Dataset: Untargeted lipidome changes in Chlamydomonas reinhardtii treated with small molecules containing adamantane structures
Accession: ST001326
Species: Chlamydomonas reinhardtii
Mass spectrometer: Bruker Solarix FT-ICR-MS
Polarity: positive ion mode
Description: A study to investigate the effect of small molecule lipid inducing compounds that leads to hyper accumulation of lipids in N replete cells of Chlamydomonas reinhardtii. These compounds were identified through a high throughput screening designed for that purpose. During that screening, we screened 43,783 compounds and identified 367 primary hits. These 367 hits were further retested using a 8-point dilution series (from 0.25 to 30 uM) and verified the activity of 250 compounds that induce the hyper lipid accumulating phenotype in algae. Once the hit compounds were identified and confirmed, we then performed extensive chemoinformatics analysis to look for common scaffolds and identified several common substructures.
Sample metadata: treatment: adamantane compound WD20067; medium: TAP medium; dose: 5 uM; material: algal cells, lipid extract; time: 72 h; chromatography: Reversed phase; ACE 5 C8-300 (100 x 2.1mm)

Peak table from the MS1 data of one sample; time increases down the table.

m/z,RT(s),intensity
189.633,1522,2.1e6
742.127,1522,1.9e6
1510.015,1522,1.8e6
379.232,1523,8.0e6
408.288,1523,5.0e6
732.639,1523,4.4e6
189.900,1523,2.8e6
732.685,1523,2.8e6
844.592,1523,2.6e6
1506.987,1523,1.9e6
742.016,1524,5.5e6
1483.372,1524,3.9e6
1855.721,1524,3.3e6
371.283,1524,2.1e6
151.720,1524,7.3e6
379.337,1524,5.4e6
189.636,1524,4.5e6
151.715,1524,4.0e6
151.713,1524,2.6e6
764.444,1524,1.9e6
189.896,1525,5.8e6
817.499,1525,4.1e6
253.217,1525,1.8e6
244.186,1526,7.0e6
151.727,1526,3.7e6
408.304,1526,3.6e6
952.502,1526,3.5e6
244.192,1526,3.3e6
843.523,1526,1.8e6
1500.058,1527,6.9e6
189.902,1527,3.7e6
1515.660,1527,3.3e6
253.526,1527,2.7e6
1445.581,1527,2.5e6
768.477,1527,2.5e6
759.328,1527,9.1e6
253.187,1527,5.4e6
843.589,1527,4.9e6
704.486,1527,4.3e6
873.529,1527,3.7e6
953.579,1527,3.1e6
1515.872,1527,3.0e6
1445.768,1527,2.2e6
742.230,1527,1.9e6
758.876,1527,1.9e6
189.892,1528,5.9e6
253.208,1528,5.1e6
780.495,1528,2.7e6
742.173,1528,1.8e6
818.600,1529,5.3e6
244.520,1529,4.2e6
780.533,1529,3.4e6
761.473,1529,2.9e6
408.805,1529,1.8e6
253.200,1529,7.2e6
816.433,1529,7.0e6
1492.094,1529,6.7e6
189.662,1529,6.3e6
1472.002,1529,3.9e6
758.860,1529,2.9e6
758.176,1529,2.7e6
705.489,1529,2.6e6
408.314,1529,2.5e6
758.150,1529,2.2e6
1448.992,1529,2.1e6
758.920,1529,1.9e6
151.724,1530,4.7e6
758.802,1530,3.9e6
1489.866,1530,3.3e6
649.109,1530,2.4e6
758.117,1530,2.0e6
843.634,1531,6.7e6
704.459,1531,5.7e6
730.498,1531,3.0e6
648.572,1531,2.9e6
952.573,1531,5.8e6
253.180,1531,5.3e6
704.510,1531,3.5e6
730.470,1531,3.3e6
1940.384,1532,4.9e6
183.144,1532,2.3e6
764.482,1532,2.1e6
704.411,1532,1.8e6
732.709,1533,6.9e6
732.270,1533,5.1e6
732.224,1533,3.9e6
1936.188,1533,6.2e6
1474.035,1533,5.0e6
1927.858,1533,4.4e6
1489.664,1533,3.8e6
1493.080,1533,3.7e6
759.785,1533,3.5e6
759.842,1533,2.5e6
759.899,1533,1.8e6
1936.233,1534,5.9e6
379.743,1534,3.0e6
648.633,1534,2.7e6
366.230,1535,8.8e6
758.251,1535,5.6e6
732.254,1535,4.7e6
